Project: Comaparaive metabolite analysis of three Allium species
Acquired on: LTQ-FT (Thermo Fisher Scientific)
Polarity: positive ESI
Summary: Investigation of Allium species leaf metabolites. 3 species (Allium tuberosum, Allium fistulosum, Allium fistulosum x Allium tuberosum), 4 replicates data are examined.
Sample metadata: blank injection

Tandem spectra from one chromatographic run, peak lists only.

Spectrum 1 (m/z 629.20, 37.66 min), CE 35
pico 207.16 intens. 23
pico 223.09 intens. 33
pico 224.00 intens. 23
pico 267.03 intens. 22
pico 355.20 intens. 41
pico 356.04 intens. 54
pico 371.03 intens. 88
pico 372.07 intens. 100
pico 444.88 intens. 21
pico 445.92 intens. 61
pico 524.01 intens. 15
pico 543.07 intens. 17
pico 582.59 intens. 21
pico 592.87 intens. 22
pico 593.78 intens. 44
pico 610.36 intens. 51
pico 611.12 intens. 29
pico 613.63 intens. 14

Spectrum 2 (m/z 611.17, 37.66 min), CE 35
pico 195.15 intens. 16
pico 196.19 intens. 6
pico 236.12 intens. 6
pico 365.23 intens. 8
pico 366.26 intens. 13
pico 368.29 intens. 5
pico 369.14 intens. 12
pico 397.22 intens. 51
pico 398.23 intens. 97
pico 399.21 intens. 16
pico 436.15 intens. 7
pico 437.17 intens. 10
pico 448.21 intens. 39
pico 449.23 intens. 100
pico 450.29 intens. 17
pico 578.36 intens. 33
pico 579.25 intens. 9
pico 593.19 intens. 7

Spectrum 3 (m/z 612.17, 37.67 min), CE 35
pico 195.09 intens. 11
pico 196.19 intens. 9
pico 366.24 intens. 8
pico 367.22 intens. 11
pico 370.13 intens. 10
pico 397.22 intens. 35
pico 398.25 intens. 58
pico 399.22 intens. 91
pico 400.25 intens. 9
pico 437.12 intens. 7
pico 438.20 intens. 13
pico 448.29 intens. 19
pico 449.22 intens. 56
pico 450.19 intens. 100
pico 451.17 intens. 13
pico 579.19 intens. 45
pico 580.29 intens. 7
pico 594.23 intens. 9

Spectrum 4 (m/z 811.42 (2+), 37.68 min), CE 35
pico 666.07 intens. 11
pico 680.10 intens. 47
pico 681.07 intens. 12
pico 722.61 intens. 15
pico 727.69 intens. 4
pico 736.65 intens. 100
pico 737.54 intens. 16
pico 787.86 intens. 10
pico 788.59 intens. 12
pico 793.35 intens. 4
pico 794.01 intens. 5
pico 801.74 intens. 8
pico 1065.51 intens. 7
pico 1164.62 intens. 15
pico 1165.54 intens. 10
pico 1166.50 intens. 4
pico 1221.57 intens. 6
pico 1222.63 intens. 4

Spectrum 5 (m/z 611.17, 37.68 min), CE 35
pico 195.10 intens. 12
pico 196.14 intens. 4
pico 236.08 intens. 5
pico 365.22 intens. 5
pico 366.33 intens. 13
pico 368.23 intens. 5
pico 369.27 intens. 10
pico 397.34 intens. 47
pico 398.25 intens. 98
pico 399.19 intens. 12
pico 436.24 intens. 6
pico 437.19 intens. 13
pico 448.18 intens. 41
pico 449.20 intens. 100
pico 450.30 intens. 18
pico 578.30 intens. 39
pico 579.36 intens. 8
pico 592.41 intens. 4

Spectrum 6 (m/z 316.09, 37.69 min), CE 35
pico 151.17 intens. 16
pico 227.98 intens. 18
pico 245.34 intens. 11
pico 246.58 intens. 23
pico 261.07 intens. 100
pico 269.11 intens. 18
pico 271.43 intens. 14
pico 272.96 intens. 75
pico 274.31 intens. 38
pico 278.97 intens. 28
pico 283.36 intens. 12
pico 287.00 intens. 15
pico 288.08 intens. 23
pico 297.67 intens. 47
pico 298.49 intens. 16
pico 300.17 intens. 37
pico 301.20 intens. 24
pico 306.21 intens. 17

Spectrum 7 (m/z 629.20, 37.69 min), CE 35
pico 223.16 intens. 60
pico 267.10 intens. 34
pico 355.13 intens. 38
pico 356.11 intens. 29
pico 370.75 intens. 88
pico 371.54 intens. 18
pico 372.14 intens. 100
pico 429.17 intens. 25
pico 445.13 intens. 40
pico 445.89 intens. 36
pico 582.85 intens. 14
pico 592.67 intens. 28
pico 593.75 intens. 48
pico 609.50 intens. 20
pico 610.30 intens. 37
pico 611.22 intens. 53
pico 613.76 intens. 17
pico 615.03 intens. 20

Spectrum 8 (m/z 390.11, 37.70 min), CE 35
pico 150.86 intens. 16
pico 164.00 intens. 17
pico 298.07 intens. 13
pico 308.01 intens. 98
pico 321.87 intens. 23
pico 332.15 intens. 13
pico 343.21 intens. 18
pico 344.41 intens. 15
pico 346.20 intens. 15
pico 346.91 intens. 11
pico 348.79 intens. 29
pico 358.11 intens. 17
pico 368.04 intens. 13
pico 371.36 intens. 35
pico 372.41 intens. 100
pico 374.72 intens. 16
pico 376.02 intens. 35
pico 380.81 intens. 16

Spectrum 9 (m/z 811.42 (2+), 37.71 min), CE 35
pico 665.85 intens. 13
pico 666.57 intens. 11
pico 680.09 intens. 79
pico 680.89 intens. 12
pico 722.60 intens. 20
pico 728.04 intens. 7
pico 736.36 intens. 100
pico 737.06 intens. 86
pico 788.13 intens. 27
pico 789.02 intens. 6
pico 793.49 intens. 13
pico 801.68 intens. 9
pico 1065.52 intens. 14
pico 1066.52 intens. 7
pico 1164.52 intens. 24
pico 1165.54 intens. 17
pico 1221.50 intens. 12
pico 1222.54 intens. 7

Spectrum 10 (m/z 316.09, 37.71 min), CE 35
pico 177.00 intens. 17
pico 187.23 intens. 17
pico 246.74 intens. 16
pico 248.31 intens. 18
pico 260.99 intens. 100
pico 263.25 intens. 15
pico 273.07 intens. 28
pico 274.39 intens. 29
pico 278.97 intens. 22
pico 283.28 intens. 41
pico 284.02 intens. 16
pico 288.01 intens. 34
pico 297.68 intens. 32
pico 298.40 intens. 33
pico 300.02 intens. 45
pico 300.96 intens. 14
pico 307.09 intens. 45
pico 307.91 intens. 16

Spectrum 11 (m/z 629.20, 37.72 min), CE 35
pico 207.09 intens. 26
pico 208.23 intens. 15
pico 223.17 intens. 42
pico 266.97 intens. 30
pico 281.08 intens. 18
pico 355.18 intens. 23
pico 356.01 intens. 55
pico 370.92 intens. 100
pico 371.84 intens. 97
pico 416.07 intens. 18
pico 444.75 intens. 22
pico 445.92 intens. 75
pico 579.86 intens. 17
pico 582.97 intens. 44
pico 593.25 intens. 52
pico 593.96 intens. 26
pico 610.38 intens. 55
pico 611.44 intens. 61

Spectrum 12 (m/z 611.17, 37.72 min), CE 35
pico 195.07 intens. 11
pico 196.18 intens. 6
pico 236.13 intens. 5
pico 365.23 intens. 6
pico 366.22 intens. 12
pico 368.20 intens. 6
pico 369.18 intens. 9
pico 397.29 intens. 43
pico 398.27 intens. 100
pico 399.32 intens. 9
pico 436.24 intens. 5
pico 437.15 intens. 11
pico 448.20 intens. 37
pico 449.26 intens. 98
pico 450.31 intens. 15
pico 578.26 intens. 29
pico 579.37 intens. 6
pico 592.34 intens. 5

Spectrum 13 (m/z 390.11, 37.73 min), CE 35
pico 297.86 intens. 23
pico 308.01 intens. 99
pico 322.08 intens. 33
pico 343.02 intens. 17
pico 344.10 intens. 16
pico 345.79 intens. 13
pico 346.90 intens. 25
pico 348.51 intens. 17
pico 349.35 intens. 13
pico 354.40 intens. 14
pico 362.35 intens. 10
pico 371.52 intens. 46
pico 372.31 intens. 100
pico 375.09 intens. 21
pico 375.91 intens. 23
pico 381.04 intens. 13
pico 381.87 intens. 20
pico 383.11 intens. 21

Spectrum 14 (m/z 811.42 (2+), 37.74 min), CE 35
pico 666.07 intens. 17
pico 680.08 intens. 80
pico 681.00 intens. 15
pico 722.43 intens. 15
pico 723.23 intens. 11
pico 728.08 intens. 6
pico 736.31 intens. 92
pico 737.08 intens. 100
pico 788.17 intens. 29
pico 793.17 intens. 12
pico 801.67 intens. 8
pico 994.44 intens. 6
pico 1065.45 intens. 10
pico 1066.47 intens. 6
pico 1164.55 intens. 27
pico 1165.56 intens. 16
pico 1221.58 intens. 12
pico 1222.63 intens. 8

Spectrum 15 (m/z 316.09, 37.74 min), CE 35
pico 132.98 intens. 8
pico 151.10 intens. 9
pico 218.23 intens. 8
pico 231.20 intens. 12
pico 241.23 intens. 7
pico 251.39 intens. 8
pico 261.01 intens. 100
pico 269.21 intens. 17
pico 270.11 intens. 7
pico 272.88 intens. 45
pico 274.87 intens. 35
pico 287.68 intens. 17
pico 294.04 intens. 13
pico 295.47 intens. 24
pico 297.21 intens. 32
pico 298.17 intens. 35
pico 300.05 intens. 14
pico 308.24 intens. 8

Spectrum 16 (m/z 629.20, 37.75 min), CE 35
pico 207.18 intens. 33
pico 208.10 intens. 11
pico 223.12 intens. 34
pico 224.02 intens. 21
pico 268.20 intens. 10
pico 355.08 intens. 35
pico 356.13 intens. 38
pico 370.97 intens. 100
pico 371.88 intens. 76
pico 444.88 intens. 18
pico 446.00 intens. 36
pico 549.18 intens. 10
pico 592.53 intens. 13
pico 593.60 intens. 45
pico 605.60 intens. 11
pico 610.38 intens. 32
pico 611.27 intens. 35
pico 621.47 intens. 11

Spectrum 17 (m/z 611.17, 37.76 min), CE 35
pico 195.09 intens. 12
pico 196.10 intens. 6
pico 236.23 intens. 6
pico 365.37 intens. 7
pico 366.32 intens. 9
pico 368.22 intens. 8
pico 369.21 intens. 8
pico 397.26 intens. 41
pico 398.25 intens. 100
pico 399.31 intens. 15
pico 436.14 intens. 6
pico 437.11 intens. 12
pico 448.19 intens. 37
pico 449.19 intens. 88
pico 450.30 intens. 17
pico 578.34 intens. 32
pico 579.34 intens. 8
pico 593.21 intens. 6

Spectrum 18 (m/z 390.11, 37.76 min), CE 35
pico 136.06 intens. 8
pico 165.19 intens. 17
pico 216.41 intens. 9
pico 228.67 intens. 10
pico 297.04 intens. 12
pico 307.93 intens. 100
pico 322.04 intens. 21
pico 334.23 intens. 10
pico 343.91 intens. 25
pico 348.66 intens. 12
pico 353.51 intens. 26
pico 361.55 intens. 16
pico 362.31 intens. 9
pico 371.33 intens. 50
pico 372.26 intens. 93
pico 375.08 intens. 44
pico 380.86 intens. 12
pico 389.77 intens. 15

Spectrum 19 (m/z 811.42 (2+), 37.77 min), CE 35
pico 665.72 intens. 6
pico 666.52 intens. 12
pico 680.10 intens. 53
pico 680.92 intens. 10
pico 722.63 intens. 13
pico 727.73 intens. 4
pico 736.59 intens. 100
pico 737.50 intens. 21
pico 788.16 intens. 19
pico 789.19 intens. 4
pico 793.25 intens. 5
pico 794.05 intens. 5
pico 1065.47 intens. 5
pico 1164.53 intens. 16
pico 1165.50 intens. 11
pico 1166.57 intens. 5
pico 1221.53 intens. 6
pico 1222.51 intens. 6

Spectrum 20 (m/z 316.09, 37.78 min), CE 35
pico 190.34 intens. 10
pico 198.39 intens. 11
pico 204.13 intens. 16
pico 216.31 intens. 9
pico 237.54 intens. 10
pico 258.58 intens. 11
pico 260.99 intens. 100
pico 273.18 intens. 37
pico 274.49 intens. 14
pico 279.06 intens. 12
pico 279.91 intens. 12
pico 288.01 intens. 20
pico 297.38 intens. 26
pico 298.34 intens. 41
pico 300.13 intens. 27
pico 301.17 intens. 11
pico 307.06 intens. 21
pico 308.16 intens. 27

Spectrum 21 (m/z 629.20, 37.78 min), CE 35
pico 207.03 intens. 16
pico 223.10 intens. 48
pico 267.12 intens. 29
pico 355.05 intens. 39
pico 356.07 intens. 60
pico 370.15 intens. 14
pico 370.93 intens. 57
pico 371.93 intens. 100
pico 429.96 intens. 21
pico 445.20 intens. 32
pico 446.09 intens. 39
pico 576.37 intens. 16
pico 593.06 intens. 36
pico 593.81 intens. 27
pico 595.38 intens. 14
pico 597.30 intens. 12
pico 610.39 intens. 53
pico 611.36 intens. 60

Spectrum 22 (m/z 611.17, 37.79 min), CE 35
pico 195.05 intens. 16
pico 196.18 intens. 5
pico 236.28 intens. 6
pico 237.19 intens. 5
pico 365.33 intens. 5
pico 366.19 intens. 10
pico 368.24 intens. 5
pico 369.18 intens. 11
pico 397.26 intens. 45
pico 398.22 intens. 100
pico 399.36 intens. 16
pico 436.23 intens. 10
pico 437.16 intens. 13
pico 448.14 intens. 42
pico 449.22 intens. 98
pico 450.27 intens. 17
pico 578.23 intens. 26
pico 579.27 intens. 8

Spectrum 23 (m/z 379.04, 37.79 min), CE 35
pico 310.03 intens. 41
pico 311.00 intens. 100

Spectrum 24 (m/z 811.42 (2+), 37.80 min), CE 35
pico 666.09 intens. 26
pico 680.12 intens. 89
pico 680.93 intens. 14
pico 722.62 intens. 19
pico 728.53 intens. 7
pico 736.39 intens. 100
pico 737.05 intens. 98
pico 788.18 intens. 31
pico 789.03 intens. 6
pico 793.24 intens. 11
pico 802.17 intens. 6
pico 994.54 intens. 8
pico 1065.49 intens. 12
pico 1066.50 intens. 10
pico 1164.54 intens. 29
pico 1165.56 intens. 19
pico 1221.56 intens. 12
pico 1222.58 intens. 7

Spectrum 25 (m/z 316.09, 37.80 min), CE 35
pico 186.30 intens. 11
pico 213.27 intens. 11
pico 261.07 intens. 100
pico 262.01 intens. 18
pico 270.20 intens. 25
pico 274.31 intens. 36
pico 274.93 intens. 23
pico 279.19 intens. 14
pico 287.07 intens. 18
pico 288.11 intens. 15
pico 293.96 intens. 19
pico 295.59 intens. 11
pico 297.24 intens. 67
pico 298.28 intens. 34
pico 300.45 intens. 18
pico 306.36 intens. 34
pico 307.32 intens. 18
pico 308.18 intens. 24

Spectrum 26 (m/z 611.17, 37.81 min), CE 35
pico 195.18 intens. 13
pico 196.15 intens. 7
pico 236.14 intens. 7
pico 365.18 intens. 7
pico 366.20 intens. 14
pico 368.17 intens. 4
pico 369.28 intens. 11
pico 397.28 intens. 46
pico 398.25 intens. 98
pico 399.23 intens. 16
pico 436.21 intens. 7
pico 437.11 intens. 10
pico 448.17 intens. 45
pico 449.20 intens. 100
pico 450.24 intens. 21
pico 578.20 intens. 33
pico 579.19 intens. 7
pico 593.25 intens. 7

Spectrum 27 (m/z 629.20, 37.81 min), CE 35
pico 207.09 intens. 37
pico 208.17 intens. 15
pico 223.10 intens. 65
pico 224.14 intens. 32
pico 267.11 intens. 16
pico 268.01 intens. 22
pico 342.01 intens. 15
pico 354.98 intens. 37
pico 356.11 intens. 53
pico 370.90 intens. 100
pico 371.98 intens. 88
pico 445.11 intens. 23
pico 446.05 intens. 51
pico 592.55 intens. 14
pico 593.61 intens. 54
pico 605.20 intens. 24
pico 610.19 intens. 37
pico 611.20 intens. 46

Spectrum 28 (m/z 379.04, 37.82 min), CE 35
pico 309.98 intens. 30
pico 310.98 intens. 100

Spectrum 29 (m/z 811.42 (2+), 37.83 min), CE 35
pico 666.09 intens. 17
pico 679.79 intens. 24
pico 680.51 intens. 36
pico 722.67 intens. 9
pico 727.65 intens. 5
pico 736.58 intens. 100
pico 737.59 intens. 22
pico 788.19 intens. 17
pico 789.23 intens. 5
pico 793.59 intens. 8
pico 801.71 intens. 6
pico 994.41 intens. 4
pico 1065.46 intens. 7
pico 1066.48 intens. 4
pico 1164.54 intens. 14
pico 1165.56 intens. 10
pico 1221.57 intens. 7
pico 1222.63 intens. 4

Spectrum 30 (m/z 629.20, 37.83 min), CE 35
pico 207.15 intens. 17
pico 223.06 intens. 47
pico 224.07 intens. 13
pico 266.98 intens. 15
pico 268.18 intens. 11
pico 355.26 intens. 33
pico 356.13 intens. 33
pico 371.02 intens. 50
pico 371.98 intens. 100
pico 429.99 intens. 13
pico 444.85 intens. 13
pico 445.95 intens. 20
pico 583.03 intens. 10
pico 593.71 intens. 59
pico 599.95 intens. 10
pico 605.75 intens. 19
pico 610.05 intens. 14
pico 610.95 intens. 24

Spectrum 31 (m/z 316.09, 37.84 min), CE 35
pico 231.12 intens. 16
pico 246.49 intens. 13
pico 250.26 intens. 7
pico 260.99 intens. 100
pico 269.49 intens. 15
pico 273.23 intens. 42
pico 274.91 intens. 15
pico 278.66 intens. 8
pico 284.36 intens. 6
pico 285.48 intens. 18
pico 288.24 intens. 19
pico 297.25 intens. 40
pico 298.22 intens. 21
pico 300.26 intens. 26
pico 301.32 intens. 8
pico 306.49 intens. 19
pico 308.13 intens. 16
pico 314.23 intens. 11

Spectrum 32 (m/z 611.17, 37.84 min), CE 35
pico 195.08 intens. 16
pico 196.16 intens. 7
pico 236.26 intens. 7
pico 366.21 intens. 13
pico 368.29 intens. 6
pico 369.17 intens. 10
pico 397.34 intens. 50
pico 398.26 intens. 99
pico 399.23 intens. 16
pico 436.34 intens. 8
pico 437.19 intens. 13
pico 448.23 intens. 47
pico 449.23 intens. 100
pico 450.30 intens. 18
pico 577.65 intens. 6
pico 578.36 intens. 31
pico 579.32 intens. 7
pico 593.23 intens. 6

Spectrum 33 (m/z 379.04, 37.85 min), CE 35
pico 309.98 intens. 40
pico 310.98 intens. 100

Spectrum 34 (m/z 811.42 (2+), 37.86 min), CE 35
pico 666.09 intens. 12
pico 680.07 intens. 46
pico 681.01 intens. 11
pico 722.57 intens. 15
pico 736.60 intens. 100
pico 737.48 intens. 18
pico 788.17 intens. 18
pico 789.13 intens. 5
pico 793.35 intens. 7
pico 794.14 intens. 3
pico 801.86 intens. 6
pico 994.47 intens. 5
pico 1065.45 intens. 7
pico 1066.50 intens. 4
pico 1164.54 intens. 16
pico 1165.55 intens. 11
pico 1221.56 intens. 6
pico 1222.60 intens. 3

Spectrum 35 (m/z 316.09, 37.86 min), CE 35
pico 175.08 intens. 13
pico 175.98 intens. 12
pico 183.25 intens. 12
pico 187.19 intens. 33
pico 190.27 intens. 14
pico 208.20 intens. 15
pico 246.22 intens. 14
pico 261.05 intens. 100
pico 272.13 intens. 34
pico 273.14 intens. 65
pico 274.17 intens. 17
pico 288.17 intens. 39
pico 295.21 intens. 18
pico 297.31 intens. 38
pico 298.06 intens. 57
pico 304.43 intens. 33
pico 306.91 intens. 25
pico 307.92 intens. 34

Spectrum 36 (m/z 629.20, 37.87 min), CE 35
pico 208.13 intens. 17
pico 223.14 intens. 37
pico 224.24 intens. 18
pico 266.99 intens. 32
pico 268.02 intens. 19
pico 355.05 intens. 48
pico 356.08 intens. 50
pico 370.36 intens. 15
pico 371.08 intens. 76
pico 372.02 intens. 100
pico 445.02 intens. 37
pico 446.01 intens. 49
pico 582.73 intens. 16
pico 593.85 intens. 42
pico 599.21 intens. 22
pico 609.66 intens. 12
pico 610.44 intens. 33
pico 611.40 intens. 50

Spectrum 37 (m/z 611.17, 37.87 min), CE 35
pico 195.13 intens. 11
pico 196.20 intens. 5
pico 236.14 intens. 7
pico 365.23 intens. 7
pico 366.25 intens. 12
pico 368.24 intens. 5
pico 369.18 intens. 9
pico 397.24 intens. 40
pico 398.23 intens. 100
pico 399.20 intens. 15
pico 436.21 intens. 7
pico 437.24 intens. 17
pico 448.16 intens. 40
pico 449.23 intens. 92
pico 450.29 intens. 16
pico 578.21 intens. 31
pico 579.33 intens. 6
pico 592.27 intens. 5

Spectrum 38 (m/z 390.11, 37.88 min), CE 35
pico 136.92 intens. 10
pico 164.13 intens. 11
pico 165.00 intens. 17
pico 251.22 intens. 13
pico 307.95 intens. 100
pico 322.27 intens. 32
pico 335.02 intens. 12
pico 343.38 intens. 16
pico 344.22 intens. 17
pico 346.12 intens. 10
pico 348.37 intens. 10
pico 349.04 intens. 13
pico 352.58 intens. 11
pico 366.96 intens. 16
pico 371.46 intens. 32
pico 372.35 intens. 81
pico 375.05 intens. 26
pico 381.71 intens. 12

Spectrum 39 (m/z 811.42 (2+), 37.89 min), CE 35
pico 666.11 intens. 16
pico 679.82 intens. 34
pico 680.56 intens. 33
pico 722.70 intens. 14
pico 736.57 intens. 100
pico 737.47 intens. 26
pico 787.83 intens. 9
pico 788.57 intens. 13
pico 793.22 intens. 7
pico 794.14 intens. 6
pico 801.74 intens. 5
pico 1065.55 intens. 8
pico 1066.50 intens. 5
pico 1164.54 intens. 18
pico 1165.52 intens. 9
pico 1166.57 intens. 4
pico 1221.62 intens. 10
pico 1222.61 intens. 6

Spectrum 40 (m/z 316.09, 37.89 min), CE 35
pico 120.05 intens. 15
pico 187.11 intens. 14
pico 202.22 intens. 28
pico 222.26 intens. 16
pico 245.57 intens. 16
pico 255.20 intens. 14
pico 261.05 intens. 100
pico 269.38 intens. 20
pico 273.14 intens. 79
pico 275.03 intens. 14
pico 285.37 intens. 19
pico 294.11 intens. 22
pico 297.13 intens. 51
pico 297.87 intens. 58
pico 298.88 intens. 15
pico 300.15 intens. 31
pico 307.89 intens. 16
pico 308.93 intens. 22

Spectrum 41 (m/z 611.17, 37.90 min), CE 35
pico 195.11 intens. 13
pico 196.13 intens. 9
pico 236.23 intens. 5
pico 237.29 intens. 5
pico 365.24 intens. 4
pico 366.24 intens. 12
pico 368.24 intens. 6
pico 369.29 intens. 12
pico 397.26 intens. 42
pico 398.29 intens. 100
pico 399.26 intens. 12
pico 436.24 intens. 6
pico 437.14 intens. 12
pico 448.26 intens. 45
pico 449.25 intens. 88
pico 450.35 intens. 14
pico 578.23 intens. 30
pico 579.29 intens. 8

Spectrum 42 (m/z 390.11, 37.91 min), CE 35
pico 137.19 intens. 19
pico 165.09 intens. 17
pico 278.49 intens. 16
pico 307.98 intens. 100
pico 322.06 intens. 35
pico 333.03 intens. 22
pico 334.18 intens. 18
pico 340.64 intens. 22
pico 343.21 intens. 40
pico 344.10 intens. 36
pico 345.02 intens. 17
pico 345.97 intens. 24
pico 355.04 intens. 25
pico 361.56 intens. 17
pico 371.34 intens. 92
pico 372.28 intens. 61
pico 374.97 intens. 24
pico 381.30 intens. 23

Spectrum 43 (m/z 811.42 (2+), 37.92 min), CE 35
pico 666.05 intens. 10
pico 680.06 intens. 46
pico 681.05 intens. 10
pico 722.65 intens. 13
pico 727.66 intens. 4
pico 736.62 intens. 100
pico 737.53 intens. 15
pico 788.10 intens. 16
pico 788.96 intens. 4
pico 793.18 intens. 6
pico 793.95 intens. 4
pico 801.76 intens. 7
pico 994.43 intens. 4
pico 1065.45 intens. 8
pico 1066.52 intens. 5
pico 1164.54 intens. 16
pico 1165.55 intens. 9
pico 1221.62 intens. 6

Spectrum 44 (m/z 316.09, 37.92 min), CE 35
pico 119.58 intens. 16
pico 151.14 intens. 16
pico 161.24 intens. 25
pico 260.99 intens. 100
pico 269.01 intens. 16
pico 273.17 intens. 88
pico 279.10 intens. 34
pico 286.93 intens. 25
pico 288.24 intens. 28
pico 292.59 intens. 27
pico 294.07 intens. 26
pico 294.74 intens. 25
pico 295.45 intens. 25
pico 297.06 intens. 27
pico 298.21 intens. 44
pico 299.34 intens. 34
pico 300.27 intens. 37
pico 308.49 intens. 42

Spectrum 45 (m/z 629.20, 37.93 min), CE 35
pico 207.08 intens. 18
pico 208.10 intens. 24
pico 223.12 intens. 39
pico 267.09 intens. 29
pico 268.03 intens. 13
pico 355.08 intens. 43
pico 356.09 intens. 77
pico 370.99 intens. 100
pico 372.04 intens. 82
pico 445.01 intens. 14
pico 445.96 intens. 26
pico 583.17 intens. 14
pico 593.72 intens. 64
pico 606.09 intens. 22
pico 610.35 intens. 51
pico 611.16 intens. 38
pico 612.69 intens. 16
pico 613.90 intens. 28

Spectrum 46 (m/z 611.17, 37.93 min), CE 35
pico 195.16 intens. 12
pico 196.15 intens. 7
pico 236.13 intens. 6
pico 365.29 intens. 7
pico 366.33 intens. 10
pico 368.27 intens. 4
pico 369.23 intens. 7
pico 397.28 intens. 44
pico 398.27 intens. 100
pico 399.30 intens. 14
pico 436.28 intens. 8
pico 437.19 intens. 12
pico 448.23 intens. 43
pico 449.25 intens. 95
pico 450.21 intens. 16
pico 578.23 intens. 40
pico 579.36 intens. 7
pico 593.32 intens. 6

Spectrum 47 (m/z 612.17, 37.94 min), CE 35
pico 195.09 intens. 10
pico 196.09 intens. 8
pico 367.32 intens. 7
pico 368.24 intens. 8
pico 369.17 intens. 8
pico 370.13 intens. 8
pico 397.28 intens. 32
pico 398.27 intens. 56
pico 399.23 intens. 80
pico 400.27 intens. 9
pico 437.18 intens. 9
pico 438.23 intens. 12
pico 448.28 intens. 17
pico 449.25 intens. 60
pico 450.23 intens. 100
pico 451.31 intens. 12
pico 579.30 intens. 37
pico 594.23 intens. 9

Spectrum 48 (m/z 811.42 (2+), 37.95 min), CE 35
pico 666.12 intens. 16
pico 680.08 intens. 47
pico 680.88 intens. 12
pico 722.66 intens. 14
pico 727.89 intens. 4
pico 736.59 intens. 100
pico 737.52 intens. 18
pico 788.14 intens. 18
pico 789.02 intens. 5
pico 793.32 intens. 10
pico 801.97 intens. 4
pico 1065.46 intens. 7
pico 1066.56 intens. 5
pico 1164.52 intens. 17
pico 1165.50 intens. 12
pico 1166.58 intens. 3
pico 1221.56 intens. 5
pico 1222.59 intens. 6

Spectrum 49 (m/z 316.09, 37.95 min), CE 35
pico 242.19 intens. 15
pico 246.70 intens. 8
pico 250.70 intens. 8
pico 251.89 intens. 8
pico 259.06 intens. 17
pico 261.09 intens. 100
pico 272.99 intens. 69
pico 275.06 intens. 13
pico 278.98 intens. 38
pico 287.45 intens. 17
pico 288.10 intens. 15
pico 295.63 intens. 14
pico 297.32 intens. 43
pico 298.34 intens. 17
pico 300.19 intens. 8
pico 301.48 intens. 16
pico 306.40 intens. 18
pico 307.93 intens. 13

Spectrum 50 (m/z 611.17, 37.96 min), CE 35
pico 195.15 intens. 13
pico 196.15 intens. 7
pico 236.24 intens. 7
pico 237.21 intens. 4
pico 366.26 intens. 12
pico 368.43 intens. 6
pico 369.29 intens. 11
pico 397.34 intens. 48
pico 398.29 intens. 94
pico 399.22 intens. 17
pico 436.21 intens. 5
pico 437.24 intens. 12
pico 448.28 intens. 44
pico 449.27 intens. 100
pico 450.37 intens. 17
pico 578.27 intens. 34
pico 579.31 intens. 7
pico 593.36 intens. 6

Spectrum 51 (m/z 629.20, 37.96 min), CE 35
pico 207.04 intens. 27
pico 223.09 intens. 33
pico 266.87 intens. 27
pico 268.19 intens. 14
pico 355.02 intens. 55
pico 356.05 intens. 65
pico 370.80 intens. 100
pico 371.96 intens. 86
pico 430.16 intens. 19
pico 444.78 intens. 30
pico 446.00 intens. 30
pico 548.86 intens. 20
pico 576.12 intens. 13
pico 593.72 intens. 71
pico 598.08 intens. 15
pico 610.37 intens. 41
pico 611.23 intens. 54
pico 614.09 intens. 15

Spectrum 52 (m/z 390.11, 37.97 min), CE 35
pico 164.04 intens. 16
pico 165.21 intens. 17
pico 308.06 intens. 100
pico 321.83 intens. 14
pico 325.28 intens. 10
pico 343.47 intens. 38
pico 344.32 intens. 18
pico 345.76 intens. 14
pico 348.48 intens. 8
pico 349.24 intens. 11
pico 353.34 intens. 9
pico 360.06 intens. 8
pico 361.65 intens. 10
pico 366.94 intens. 9
pico 371.21 intens. 65
pico 372.28 intens. 54
pico 374.96 intens. 14
pico 381.39 intens. 34

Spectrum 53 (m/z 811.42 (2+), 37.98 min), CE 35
pico 666.04 intens. 9
pico 679.85 intens. 30
pico 680.58 intens. 28
pico 722.62 intens. 13
pico 723.50 intens. 4
pico 728.15 intens. 5
pico 736.56 intens. 100
pico 737.48 intens. 18
pico 787.92 intens. 13
pico 788.59 intens. 10
pico 793.18 intens. 7
pico 801.69 intens. 6
pico 994.50 intens. 4
pico 1065.54 intens. 7
pico 1164.54 intens. 17
pico 1165.56 intens. 14
pico 1221.54 intens. 7
pico 1222.58 intens. 4

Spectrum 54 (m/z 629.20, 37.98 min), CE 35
pico 207.11 intens. 30
pico 223.03 intens. 48
pico 223.95 intens. 17
pico 267.07 intens. 21
pico 355.01 intens. 58
pico 356.07 intens. 56
pico 370.98 intens. 92
pico 372.02 intens. 100
pico 445.00 intens. 22
pico 445.97 intens. 47
pico 579.64 intens. 31
pico 592.86 intens. 34
pico 593.67 intens. 47
pico 599.41 intens. 19
pico 608.10 intens. 20
pico 610.15 intens. 33
pico 611.33 intens. 30
pico 613.51 intens. 28

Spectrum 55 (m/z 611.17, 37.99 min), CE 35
pico 195.17 intens. 17
pico 236.16 intens. 6
pico 237.23 intens. 4
pico 365.25 intens. 5
pico 366.23 intens. 13
pico 368.18 intens. 5
pico 369.23 intens. 11
pico 397.17 intens. 47
pico 398.23 intens. 100
pico 399.30 intens. 14
pico 436.33 intens. 7
pico 437.17 intens. 11
pico 448.16 intens. 41
pico 449.17 intens. 96
pico 450.29 intens. 16
pico 578.24 intens. 35
pico 579.29 intens. 6
pico 593.31 intens. 5

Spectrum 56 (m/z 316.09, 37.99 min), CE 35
pico 151.06 intens. 15
pico 182.06 intens. 19
pico 246.13 intens. 11
pico 252.34 intens. 14
pico 260.94 intens. 100
pico 272.98 intens. 27
pico 274.31 intens. 12
pico 275.11 intens. 13
pico 279.07 intens. 16
pico 286.18 intens. 23
pico 287.62 intens. 28
pico 288.34 intens. 49
pico 295.07 intens. 20
pico 297.09 intens. 21
pico 298.17 intens. 67
pico 299.16 intens. 12
pico 306.21 intens. 11
pico 309.14 intens. 12

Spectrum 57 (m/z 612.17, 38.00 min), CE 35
pico 195.03 intens. 9
pico 196.07 intens. 7
pico 366.27 intens. 7
pico 367.34 intens. 11
pico 369.22 intens. 8
pico 397.24 intens. 32
pico 398.26 intens. 57
pico 399.25 intens. 87
pico 400.34 intens. 8
pico 437.14 intens. 9
pico 438.25 intens. 12
pico 448.13 intens. 14
pico 449.22 intens. 58
pico 450.27 intens. 100
pico 451.31 intens. 12
pico 578.72 intens. 8
pico 579.36 intens. 34
pico 594.22 intens. 8

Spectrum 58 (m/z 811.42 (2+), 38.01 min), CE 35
pico 666.11 intens. 20
pico 679.82 intens. 43
pico 680.51 intens. 47
pico 722.69 intens. 22
pico 727.75 intens. 7
pico 736.30 intens. 100
pico 736.92 intens. 75
pico 737.53 intens. 27
pico 788.09 intens. 28
pico 789.07 intens. 8
pico 793.21 intens. 13
pico 794.17 intens. 7
pico 801.74 intens. 9
pico 1065.50 intens. 13
pico 1066.56 intens. 7
pico 1164.58 intens. 26
pico 1165.57 intens. 17
pico 1221.59 intens. 9

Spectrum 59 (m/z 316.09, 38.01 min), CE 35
pico 133.84 intens. 14
pico 176.10 intens. 14
pico 188.99 intens. 26
pico 252.23 intens. 23
pico 260.91 intens. 100
pico 268.88 intens. 13
pico 272.24 intens. 10
pico 273.08 intens. 24
pico 274.58 intens. 19
pico 275.20 intens. 21
pico 286.10 intens. 16
pico 288.16 intens. 22
pico 295.44 intens. 21
pico 297.33 intens. 57
pico 298.21 intens. 45
pico 300.04 intens. 16
pico 301.47 intens. 13
pico 306.72 intens. 18

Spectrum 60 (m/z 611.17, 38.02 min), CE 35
pico 195.10 intens. 13
pico 196.18 intens. 7
pico 236.16 intens. 9
pico 365.28 intens. 4
pico 366.30 intens. 10
pico 368.23 intens. 7
pico 369.21 intens. 12
pico 397.21 intens. 44
pico 398.26 intens. 92
pico 399.27 intens. 14
pico 436.25 intens. 7
pico 437.17 intens. 16
pico 448.20 intens. 42
pico 449.25 intens. 100
pico 450.34 intens. 15
pico 578.30 intens. 34
pico 579.29 intens. 9
pico 593.33 intens. 5

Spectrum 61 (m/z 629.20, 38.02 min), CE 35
pico 207.15 intens. 21
pico 223.09 intens. 33
pico 266.97 intens. 25
pico 355.11 intens. 48
pico 356.06 intens. 35
pico 370.42 intens. 14
pico 371.15 intens. 66
pico 372.10 intens. 100
pico 443.03 intens. 18
pico 445.06 intens. 32
pico 445.93 intens. 24
pico 480.42 intens. 13
pico 592.92 intens. 22
pico 593.80 intens. 23
pico 609.68 intens. 13
pico 610.42 intens. 50
pico 611.29 intens. 18
pico 614.75 intens. 22

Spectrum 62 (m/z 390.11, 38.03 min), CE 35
pico 164.19 intens. 24
pico 165.09 intens. 27
pico 251.00 intens. 14
pico 297.97 intens. 12
pico 308.09 intens. 53
pico 309.81 intens. 14
pico 321.93 intens. 29
pico 343.20 intens. 15
pico 344.20 intens. 14
pico 348.77 intens. 24
pico 354.40 intens. 23
pico 359.76 intens. 13
pico 360.98 intens. 17
pico 362.48 intens. 14
pico 371.20 intens. 32
pico 372.21 intens. 100
pico 373.60 intens. 19
pico 375.51 intens. 14

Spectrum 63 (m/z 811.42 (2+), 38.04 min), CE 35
pico 666.09 intens. 11
pico 680.08 intens. 41
pico 680.92 intens. 8
pico 722.61 intens. 12
pico 728.13 intens. 3
pico 736.60 intens. 100
pico 737.54 intens. 22
pico 788.07 intens. 17
pico 788.94 intens. 4
pico 792.82 intens. 3
pico 793.45 intens. 3
pico 801.82 intens. 6
pico 1065.60 intens. 7
pico 1066.61 intens. 4
pico 1164.60 intens. 13
pico 1165.57 intens. 10
pico 1221.51 intens. 8
pico 1222.51 intens. 3

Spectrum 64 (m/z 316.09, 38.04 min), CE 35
pico 106.13 intens. 17
pico 133.16 intens. 12
pico 172.19 intens. 12
pico 174.04 intens. 10
pico 215.35 intens. 13
pico 255.15 intens. 22
pico 257.28 intens. 10
pico 261.07 intens. 67
pico 265.45 intens. 10
pico 273.18 intens. 17
pico 279.13 intens. 40
pico 287.80 intens. 14
pico 288.58 intens. 15
pico 289.76 intens. 12
pico 294.02 intens. 13
pico 297.35 intens. 20
pico 298.40 intens. 100
pico 300.21 intens. 30

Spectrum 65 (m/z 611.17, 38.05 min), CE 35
pico 195.10 intens. 13
pico 196.21 intens. 3
pico 236.25 intens. 5
pico 365.35 intens. 6
pico 366.31 intens. 11
pico 368.27 intens. 5
pico 369.20 intens. 11
pico 397.28 intens. 45
pico 398.28 intens. 100
pico 399.23 intens. 12
pico 436.24 intens. 6
pico 437.17 intens. 12
pico 448.19 intens. 40
pico 449.23 intens. 100
pico 450.29 intens. 15
pico 578.30 intens. 31
pico 579.22 intens. 9
pico 593.40 intens. 6

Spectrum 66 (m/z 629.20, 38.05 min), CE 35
pico 207.02 intens. 22
pico 223.19 intens. 29
pico 224.11 intens. 29
pico 266.89 intens. 33
pico 268.07 intens. 19
pico 355.35 intens. 38
pico 356.22 intens. 46
pico 370.94 intens. 98
pico 371.97 intens. 100
pico 375.45 intens. 24
pico 444.88 intens. 28
pico 445.78 intens. 58
pico 573.37 intens. 23
pico 585.68 intens. 32
pico 593.81 intens. 34
pico 610.48 intens. 50
pico 611.25 intens. 41
pico 613.86 intens. 25

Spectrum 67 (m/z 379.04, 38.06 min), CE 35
pico 309.96 intens. 31
pico 310.97 intens. 100

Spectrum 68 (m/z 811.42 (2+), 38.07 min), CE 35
pico 665.85 intens. 8
pico 666.45 intens. 5
pico 680.06 intens. 49
pico 681.06 intens. 9
pico 722.62 intens. 13
pico 727.64 intens. 6
pico 736.57 intens. 100
pico 737.57 intens. 22
pico 787.89 intens. 11
pico 788.64 intens. 14
pico 793.20 intens. 9
pico 794.06 intens. 5
pico 801.96 intens. 5
pico 1065.46 intens. 6
pico 1164.61 intens. 18
pico 1165.62 intens. 10
pico 1221.56 intens. 7
pico 1222.67 intens. 6

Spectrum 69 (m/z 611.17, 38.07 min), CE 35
pico 195.10 intens. 16
pico 196.22 intens. 7
pico 236.16 intens. 8
pico 365.18 intens. 5
pico 366.18 intens. 15
pico 368.23 intens. 5
pico 369.26 intens. 10
pico 397.23 intens. 46
pico 398.24 intens. 100
pico 399.42 intens. 15
pico 436.28 intens. 8
pico 437.16 intens. 12
pico 448.17 intens. 39
pico 449.22 intens. 100
pico 450.26 intens. 21
pico 578.20 intens. 29
pico 579.30 intens. 7
pico 593.36 intens. 7

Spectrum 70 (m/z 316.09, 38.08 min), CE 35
pico 106.24 intens. 13
pico 132.82 intens. 17
pico 188.10 intens. 13
pico 203.38 intens. 13
pico 238.13 intens. 19
pico 261.10 intens. 100
pico 272.70 intens. 36
pico 273.35 intens. 47
pico 274.00 intens. 15
pico 283.36 intens. 26
pico 287.59 intens. 13
pico 288.26 intens. 22
pico 294.08 intens. 17
pico 295.62 intens. 51
pico 297.31 intens. 76
pico 298.35 intens. 95
pico 300.24 intens. 23
pico 308.45 intens. 14

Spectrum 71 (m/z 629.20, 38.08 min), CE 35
pico 207.07 intens. 21
pico 223.11 intens. 28
pico 224.09 intens. 22
pico 268.03 intens. 11
pico 355.07 intens. 35
pico 356.09 intens. 44
pico 370.83 intens. 65
pico 371.97 intens. 100
pico 444.94 intens. 23
pico 445.94 intens. 33
pico 544.01 intens. 11
pico 549.45 intens. 12
pico 582.91 intens. 13
pico 592.72 intens. 11
pico 593.72 intens. 41
pico 610.44 intens. 45
pico 611.28 intens. 36
pico 614.69 intens. 13

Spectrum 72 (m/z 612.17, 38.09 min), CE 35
pico 195.03 intens. 13
pico 196.07 intens. 9
pico 366.17 intens. 6
pico 367.22 intens. 9
pico 369.29 intens. 8
pico 370.36 intens. 8
pico 397.25 intens. 29
pico 398.33 intens. 59
pico 399.30 intens. 75
pico 400.28 intens. 7
pico 437.15 intens. 8
pico 438.27 intens. 12
pico 448.21 intens. 13
pico 449.23 intens. 52
pico 450.22 intens. 100
pico 451.25 intens. 13
pico 579.29 intens. 34
pico 593.33 intens. 6

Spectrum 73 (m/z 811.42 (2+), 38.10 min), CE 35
pico 665.78 intens. 6
pico 666.43 intens. 6
pico 680.10 intens. 49
pico 680.94 intens. 8
pico 722.37 intens. 7
pico 723.08 intens. 8
pico 727.71 intens. 4
pico 736.61 intens. 100
pico 737.49 intens. 20
pico 788.16 intens. 19
pico 793.23 intens. 7
pico 801.75 intens. 7
pico 1065.47 intens. 7
pico 1164.54 intens. 16
pico 1165.52 intens. 9
pico 1166.56 intens. 4
pico 1221.62 intens. 8
pico 1222.62 intens. 4

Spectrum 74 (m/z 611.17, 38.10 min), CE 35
pico 195.05 intens. 15
pico 196.06 intens. 4
pico 236.19 intens. 5
pico 365.31 intens. 6
pico 366.26 intens. 10
pico 368.18 intens. 5
pico 369.21 intens. 8
pico 397.27 intens. 44
pico 398.24 intens. 100
pico 399.29 intens. 14
pico 436.27 intens. 6
pico 437.23 intens. 12
pico 448.25 intens. 43
pico 449.23 intens. 90
pico 450.21 intens. 13
pico 578.31 intens. 30
pico 579.27 intens. 8
pico 592.38 intens. 4
